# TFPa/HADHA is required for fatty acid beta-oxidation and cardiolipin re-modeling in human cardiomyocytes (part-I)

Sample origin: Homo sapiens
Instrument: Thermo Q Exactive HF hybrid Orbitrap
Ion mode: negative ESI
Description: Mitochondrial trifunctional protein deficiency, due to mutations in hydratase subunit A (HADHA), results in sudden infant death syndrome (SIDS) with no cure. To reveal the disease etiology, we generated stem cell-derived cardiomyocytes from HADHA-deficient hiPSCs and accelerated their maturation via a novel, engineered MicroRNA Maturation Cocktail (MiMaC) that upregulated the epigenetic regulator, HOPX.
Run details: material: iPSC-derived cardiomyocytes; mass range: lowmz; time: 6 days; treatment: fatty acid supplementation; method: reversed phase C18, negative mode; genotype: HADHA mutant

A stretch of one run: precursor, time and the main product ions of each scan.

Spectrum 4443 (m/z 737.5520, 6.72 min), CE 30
m/z 100.932 | 3699; 115.920 | 10000; 158.975 | 5327.

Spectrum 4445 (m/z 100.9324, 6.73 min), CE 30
m/z 99.925 | 7510; 100.932 | 10000.

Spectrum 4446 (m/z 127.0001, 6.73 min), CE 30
m/z 95.926 | 10000; 105.878 | 9688; 125.215 | 9319.

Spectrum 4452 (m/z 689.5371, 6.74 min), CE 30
m/z 71.275 | 2903; 84.047 | 2842; 169.285 | 3167; 217.498 | 3689; 217.519 | 10000; 548.501 | 3311; 593.465 | 2812.

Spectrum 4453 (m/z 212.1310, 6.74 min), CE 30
m/z 92.049 | 3077; 134.027 | 583; 136.043 | 2184; 141.000 | 3408; 146.096 | 4695; 148.112 | 10000; 156.011 | 2154.

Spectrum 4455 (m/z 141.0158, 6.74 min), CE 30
m/z 71.347 | 8848; 82.332 | 8823; 103.428 | 10000.

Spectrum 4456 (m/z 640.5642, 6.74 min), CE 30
m/z 304.246 | 3306; 359.351 | 2527; 395.009 | 1981; 431.782 | 1937; 580.573 | 10000; 589.603 | 2001.

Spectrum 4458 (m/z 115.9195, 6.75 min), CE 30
m/z 89.013 | 6225; 99.924 | 1077; 115.920 | 10000.

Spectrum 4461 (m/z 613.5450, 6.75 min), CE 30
m/z 115.920 | 3101; 161.041 | 2952; 285.061 | 2771; 304.240 | 4922; 480.295 | 3259; 481.299 | 10000.

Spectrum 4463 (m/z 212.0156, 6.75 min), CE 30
m/z 92.049 | 2720; 134.027 | 556; 136.043 | 2171; 141.000 | 2631; 146.096 | 4692; 148.112 | 10000; 156.011 | 1712; 212.015 | 599.

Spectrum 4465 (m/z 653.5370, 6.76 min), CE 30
m/z 86.357 | 8013; 126.576 | 8555; 220.112 | 10000; 228.716 | 8267.

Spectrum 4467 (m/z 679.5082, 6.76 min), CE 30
m/z 104.431 | 9023; 149.442 | 9263; 429.661 | 10000.

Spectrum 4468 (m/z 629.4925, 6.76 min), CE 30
m/z 77.730 | 7070; 78.431 | 7061; 96.738 | 7847; 117.581 | 8271; 198.515 | 7231; 395.382 | 10000; 397.492 | 8506.

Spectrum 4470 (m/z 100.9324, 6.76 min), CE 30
m/z 99.925 | 7603; 100.932 | 10000.

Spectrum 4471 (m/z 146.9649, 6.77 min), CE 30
m/z 73.504 | 8497; 81.044 | 8434; 92.039 | 10000.

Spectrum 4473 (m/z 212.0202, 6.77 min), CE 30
m/z 92.049 | 3019; 134.027 | 597; 136.043 | 2023; 141.000 | 3095; 146.096 | 4346; 148.112 | 10000; 156.012 | 2368.

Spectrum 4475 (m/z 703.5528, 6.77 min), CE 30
m/z 156.292 | 9297; 322.492 | 10000; 340.587 | 8774; 356.842 | 8623; 635.434 | 9326.

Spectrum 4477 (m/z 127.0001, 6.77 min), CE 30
m/z 73.282 | 10000; 89.769 | 9930.

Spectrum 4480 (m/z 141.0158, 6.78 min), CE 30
m/z 98.299 | 4470; 124.271 | 4287; 141.020 | 10000.

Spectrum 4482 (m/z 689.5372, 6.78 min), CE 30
m/z 78.107 | 6807; 181.775 | 6108; 304.260 | 10000.

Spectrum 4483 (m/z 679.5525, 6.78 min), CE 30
m/z 76.018 | 5820; 116.074 | 7466; 220.650 | 9121; 619.589 | 10000.

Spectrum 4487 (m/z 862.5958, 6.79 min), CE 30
m/z 333.280 | 10000; 446.304 | 302; 464.315 | 986; 780.591 | 3281.

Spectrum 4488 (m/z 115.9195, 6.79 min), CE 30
m/z 84.907 | 894; 89.013 | 6296; 99.925 | 1551; 104.030 | 875; 115.919 | 10000.

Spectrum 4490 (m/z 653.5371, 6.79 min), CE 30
m/z 220.105 | 352; 237.223 | 441; 263.238 | 302; 294.285 | 331; 336.326 | 1620; 337.331 | 2319; 561.543 | 425; 563.557 | 410; 592.570 | 386; 593.571 | 10000.

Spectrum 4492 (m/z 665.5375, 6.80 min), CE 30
m/z 74.353 | 4338; 85.733 | 4729; 107.742 | 3984; 110.791 | 4263; 113.771 | 4453; 217.526 | 10000; 619.586 | 6558.

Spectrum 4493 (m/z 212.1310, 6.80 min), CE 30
m/z 92.049 | 2834; 136.043 | 2103; 141.001 | 2955; 146.097 | 4280; 148.112 | 10000; 156.012 | 2270.

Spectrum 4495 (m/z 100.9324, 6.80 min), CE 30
m/z 85.036 | 88; 100.932 | 10000.

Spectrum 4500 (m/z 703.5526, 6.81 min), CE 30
m/z 114.877 | 6924; 128.135 | 7363; 223.884 | 8936; 304.251 | 10000.

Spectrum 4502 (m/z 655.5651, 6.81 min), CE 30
m/z 109.008 | 6040; 249.177 | 5308; 288.175 | 7158; 304.242 | 7998; 595.575 | 10000.

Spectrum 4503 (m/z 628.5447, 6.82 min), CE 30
m/z 143.107 | 4082; 429.188 | 4351; 464.316 | 10000; 525.725 | 4504.

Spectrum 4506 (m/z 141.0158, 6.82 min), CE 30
m/z 98.290 | 4592; 118.491 | 4541; 120.886 | 5322; 123.793 | 5049; 125.583 | 5679; 141.019 | 10000.

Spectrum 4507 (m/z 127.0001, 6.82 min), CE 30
m/z 72.351 | 10000; 87.431 | 9744; 92.544 | 9360.

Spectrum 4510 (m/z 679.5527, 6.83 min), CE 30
m/z 73.050 | 413; 97.082 | 418; 237.223 | 671; 263.236 | 489; 296.873 | 392; 362.343 | 1885; 363.345 | 2693; 619.587 | 10000.

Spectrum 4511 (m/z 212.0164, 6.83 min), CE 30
m/z 92.049 | 2774; 136.043 | 2177; 141.000 | 2962; 146.097 | 4390; 148.112 | 10000; 156.011 | 1779.

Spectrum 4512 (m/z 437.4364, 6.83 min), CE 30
m/z 304.254 | 64; 437.437 | 10000.

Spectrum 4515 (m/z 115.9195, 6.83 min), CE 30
m/z 89.013 | 7087; 99.924 | 1638; 115.920 | 10000.

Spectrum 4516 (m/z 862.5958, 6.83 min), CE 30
m/z 78.958 | 372; 333.280 | 10000; 446.304 | 369; 464.313 | 849; 780.593 | 2834.

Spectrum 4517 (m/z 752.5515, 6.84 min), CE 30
m/z 100.932 | 3579; 115.920 | 10000; 158.975 | 5000.

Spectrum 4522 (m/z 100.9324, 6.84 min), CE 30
m/z 99.925 | 8174; 100.932 | 10000.

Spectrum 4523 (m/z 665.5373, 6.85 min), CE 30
m/z 79.683 | 1660; 91.660 | 1615; 111.525 | 1595; 164.752 | 1467; 252.417 | 1733; 362.345 | 2018; 619.585 | 10000.
